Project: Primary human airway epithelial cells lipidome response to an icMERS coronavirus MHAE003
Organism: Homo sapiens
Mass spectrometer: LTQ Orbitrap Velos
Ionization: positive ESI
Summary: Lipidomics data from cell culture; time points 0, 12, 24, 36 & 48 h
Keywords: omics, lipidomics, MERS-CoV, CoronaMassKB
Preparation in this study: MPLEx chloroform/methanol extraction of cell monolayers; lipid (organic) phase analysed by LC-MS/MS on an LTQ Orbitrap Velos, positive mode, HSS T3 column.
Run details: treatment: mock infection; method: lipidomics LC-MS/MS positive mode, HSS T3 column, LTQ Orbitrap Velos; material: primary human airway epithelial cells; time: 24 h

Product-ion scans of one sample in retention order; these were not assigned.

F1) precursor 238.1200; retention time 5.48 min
109.1120   3;
126.1564   3;
127.1465   2;
151.1464   2;
152.1956   4;
154.0869   3;
167.1825   6;
175.1593   2;
180.2238   83;
181.2043   8;
182.2185   10;
195.2232   17;
196.2002   11;
203.2108   3;
206.1277   11;
219.2756   46;
220.2681   100;
221.2022   20

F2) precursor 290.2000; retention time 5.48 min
99.0957   5;
125.1221   7;
127.1169   5;
138.9381   6;
141.1754   7;
143.1307   5;
149.1876   5;
155.0893   9;
185.1588   7;
204.7721   5;
227.1884   21;
228.1604   4;
231.2869   4;
232.2576   7;
233.2709   6;
246.7790   4;
259.2758   4;
273.2604   100

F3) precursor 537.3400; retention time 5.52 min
97.0650   10;
123.0803   11;
149.0451   53;
150.0437   9;
167.0556   25;
221.0842   10;
222.0854   8;
223.0642   10;
281.0516   44;
282.0514   44;
299.0622   85;
300.0622   100;
344.9754   8;
345.9759   15;
360.0296   16;
415.0363   24;
416.0370   68;
504.1082   14

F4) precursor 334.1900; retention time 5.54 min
97.1030   31;
99.1270   11;
113.0793   64;
115.1517   25;
126.9438   9;
143.0918   14;
155.1154   16;
157.0349   10;
167.2113   12;
169.2002   34;
181.1616   9;
187.0609   50;
253.1757   14;
260.3008   9;
271.2941   35;
299.3132   34;
316.3315   100;
317.3402   97

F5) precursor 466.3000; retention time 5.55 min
113.1297   9;
115.0887   8;
137.1385   15;
156.1375   9;
157.0775   15;
215.2319   10;
293.3510   13;
329.3644   9;
369.2596   16;
385.2581   30;
403.3963   38;
406.4691   8;
415.4911   12;
421.4456   19;
431.4733   9;
434.4670   7;
448.4964   100;
449.3745   25

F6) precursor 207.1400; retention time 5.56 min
71.0268   7;
113.0902   20;
133.1263   11;
134.9902   5;
137.1674   6;
139.1697   5;
149.1912   27;
165.1880   23;
165.9997   1;
179.2035   21;
179.9585   3;
189.2144   100

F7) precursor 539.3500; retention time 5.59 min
123.1316   10;
137.1162   3;
157.0958   5;
181.1295   11;
197.2026   4;
215.1578   31;
273.1204   4;
409.4255   5;
427.3315   7;
429.3947   3;
445.3444   50;
463.3625   100;
479.4984   3;
481.4049   42;
506.2272   5;
507.4348   3;
521.4962   12;
522.3361   16

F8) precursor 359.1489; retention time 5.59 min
85.0882   3;
91.1099   33;
97.1232   13;
105.1264   6;
109.1387   5;
123.1178   4;
127.1336   33;
129.1353   3;
145.1173   20;
201.0900   4;
219.1912   8;
231.2516   10;
249.2799   40;
251.2142   100;
251.8315   14;
267.2757   65;
313.3260   4;
341.3173   48

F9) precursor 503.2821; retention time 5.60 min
137.0573   9;
139.0731   9;
179.1044   8;
181.0836   20;
195.0990   40;
197.1148   13;
239.1255   17;
253.1412   47;
255.1203   15;
297.1672   14;
311.1829   46;
313.1635   8;
313.1982   8;
369.2253   11;
371.2258   23;
429.2457   33;
443.2981   35;
503.2782   100

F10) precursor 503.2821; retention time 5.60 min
181.1461   13;
195.2055   40;
197.2276   10;
237.2892   8;
239.3020   13;
253.2314   47;
255.2753   18;
297.3161   13;
311.3125   55;
313.3425   18;
325.3339   10;
355.3379   8;
369.3613   25;
371.3639   63;
429.4447   100;
443.4639   80;
471.4395   11;
485.4750   16

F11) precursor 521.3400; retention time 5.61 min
123.0990   5;
139.1009   3;
181.1692   4;
197.1898   4;
215.2379   6;
255.2402   3;
389.3905   3;
393.4029   3;
409.4422   5;
427.4216   8;
445.4560   13;
447.4598   3;
463.5249   5;
485.5380   100;
486.3755   4;
489.4298   10;
503.4728   18;
504.5030   6

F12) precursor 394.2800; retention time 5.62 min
95.1163   8;
99.0979   18;
111.1465   6;
113.1375   7;
121.0998   7;
123.1464   14;
137.1652   6;
141.1412   5;
143.1828   6;
157.1481   6;
171.2021   7;
297.2361   16;
330.6575   5;
331.3489   17;
349.3437   13;
358.3692   12;
376.4245   100;
377.4228   38

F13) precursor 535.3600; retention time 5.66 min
123.0622   37;
211.1305   68;
213.1816   30;
215.1633   38;
229.2069   49;
251.2356   66;
255.2465   41;
269.2311   34;
329.2620   57;
387.3223   30;
403.2901   42;
423.2921   40;
441.3442   51;
459.3248   100;
461.3698   68;
477.3974   42;
503.3093   63;
517.3825   92

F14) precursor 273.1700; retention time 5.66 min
123.1019   2;
165.2073   2;
171.1625   59;
172.1843   2;
173.1957   1;
177.0379   3;
183.2364   10;
197.2541   2;
199.2367   3;
213.1921   8;
215.2718   11;
216.2723   3;
217.1660   4;
231.2418   5;
237.2779   5;
255.2571   61;
256.2752   100;
257.0867   4

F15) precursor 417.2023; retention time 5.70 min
169.1931   9;
255.2887   14;
265.2565   11;
269.2061   9;
325.4050   9;
329.3722   19;
353.3455   29;
354.3753   17;
357.4034   14;
359.3974   18;
370.4365   21;
371.3855   48;
372.3067   34;
381.3448   16;
385.4304   19;
398.4500   26;
399.3480   100;
400.4028   28

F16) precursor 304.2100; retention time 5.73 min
95.1091   5;
99.1126   5;
126.9684   6;
149.1356   4;
157.0002   6;
169.2101   17;
171.1981   6;
201.1515   8;
220.1537   7;
223.2613   7;
240.9713   9;
246.2912   12;
248.1723   8;
259.3227   21;
269.3132   25;
286.2882   70;
287.2763   100;
287.9237   5

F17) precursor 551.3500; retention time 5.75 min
123.1610   19;
215.1709   28;
325.3611   17;
343.2682   20;
405.4206   22;
419.4428   18;
439.3773   29;
441.4369   16;
457.3398   43;
475.4842   52;
477.4162   28;
491.3929   22;
493.4746   100;
495.5417   51;
519.4320   63;
523.9617   19;
533.4852   87;
534.4076   32

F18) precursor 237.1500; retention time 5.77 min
113.1012   4;
114.1226   1;
115.1197   1;
121.1465   6;
123.0945   9;
137.1537   6;
153.1338   4;
154.1157   1;
163.1507   6;
177.1978   16;
179.1866   35;
180.0419   5;
191.2350   9;
195.2447   33;
201.2206   11;
205.2612   3;
219.2188   100;
220.1191   6

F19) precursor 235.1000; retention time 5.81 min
113.0599   6;
121.0649   9;
135.0805   6;
149.0598   10;
151.0755   8;
161.0963   7;
161.1329   7;
175.1120   8;
177.1276   16;
179.0706   11;
189.0913   16;
189.1279   13;
193.1589   13;
207.1019   7;
217.0861   100;
217.1234   14;
217.1591   13;
235.0970   25

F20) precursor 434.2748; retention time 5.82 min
99.1283   16;
113.1360   27;
137.1146   19;
155.2036   19;
156.1901   18;
181.0396   21;
322.9070   17;
337.3875   17;
341.3953   19;
353.3933   31;
359.3405   25;
371.3217   71;
376.4188   26;
389.4188   98;
399.3819   58;
404.4771   22;
416.4041   100;
417.3754   68

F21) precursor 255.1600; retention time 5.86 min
113.0322   5;
123.0740   20;
125.1382   6;
137.0950   22;
138.1504   7;
139.1369   8;
140.1695   11;
143.1274   11;
154.1509   17;
155.1599   8;
181.1996   8;
195.1947   51;
197.1530   9;
199.2284   5;
209.2154   11;
219.2605   12;
223.2716   5;
237.2230   100

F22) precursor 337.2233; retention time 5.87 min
101.0599   1;
140.1072   2;
193.1327   4;
208.1166   1;
220.1423   1;
226.1301   17;
236.1034   2;
254.1134   26;
266.1753   1;
292.2028   12;
293.2052   100;
306.2526   3;
320.1609   4;
320.2253   1;
324.8038   2

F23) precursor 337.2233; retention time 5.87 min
226.2482   2;
236.2933   3;
254.3204   14;
278.3151   1;
293.3452   100;
293.9887   14;
307.0723   2;
320.3940   10;
321.3392   35;
322.0345   4

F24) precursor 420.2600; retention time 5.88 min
101.1353   7;
123.1521   17;
155.1236   8;
169.1901   9;
227.2173   7;
257.3238   13;
299.2992   8;
321.3704   19;
323.3866   11;
339.2681   22;
341.3307   14;
357.3214   26;
362.4155   20;
375.3773   57;
385.3674   21;
388.4229   10;
402.4369   100;
403.3754   37

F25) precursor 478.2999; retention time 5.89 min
160.1827   36;
293.2732   15;
305.3532   14;
325.2730   17;
334.3289   16;
365.3617   16;
366.3633   30;
367.3988   14;
375.3691   33;
385.3387   20;
403.3858   40;
419.3872   16;
421.3889   52;
434.4228   14;
447.3698   30;
460.4953   25;
461.4352   100;
462.3252   21

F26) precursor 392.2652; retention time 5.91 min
97.1095   10;
101.1343   8;
111.1416   9;
113.1253   14;
123.0942   14;
157.0391   11;
292.2911   45;
293.2899   46;
295.3284   13;
311.2990   12;
329.2975   100;
334.3562   10;
341.3453   9;
347.1873   12;
357.3871   9;
373.3924   13;
374.3998   61;
375.3937   24

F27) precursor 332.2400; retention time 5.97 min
101.1320   5;
109.1191   4;
113.0701   31;
121.1004   3;
123.1273   11;
151.1341   26;
169.1366   100;
211.1881   5;
215.2602   3;
251.3043   6;
258.2491   32;
269.2066   30;
272.3143   3;
287.2729   26;
297.3157   4;
300.2551   3;
314.3063   44;
315.2932   39

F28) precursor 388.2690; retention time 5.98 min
113.1257   12;
123.1433   11;
137.1258   9;
139.1660   6;
167.1750   11;
195.2431   6;
269.2872   7;
285.3541   11;
307.3577   9;
314.3829   15;
325.3363   100;
330.3667   6;
342.3921   9;
343.3742   42;
353.3982   13;
370.4307   38;
371.3361   59;
371.9446   7

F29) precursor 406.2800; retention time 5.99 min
99.1157   15;
111.1382   6;
113.1121   5;
123.1097   11;
157.2001   5;
304.2926   100;
305.1188   7;
322.3508   5;
325.2463   6;
330.4063   5;
332.3651   8;
343.3114   28;
360.3443   22;
361.3036   46;
371.4037   5;
387.4498   4;
388.3927   48;
389.3585   14

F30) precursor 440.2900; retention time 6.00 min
121.1430   7;
123.1429   16;
125.0846   7;
141.1422   6;
305.1858   18;
338.3448   10;
364.3974   6;
366.3970   11;
377.3305   14;
380.3305   10;
382.4019   14;
383.3618   6;
395.3002   23;
404.3606   9;
405.3891   8;
408.3507   17;
422.3475   100;
423.3973   59
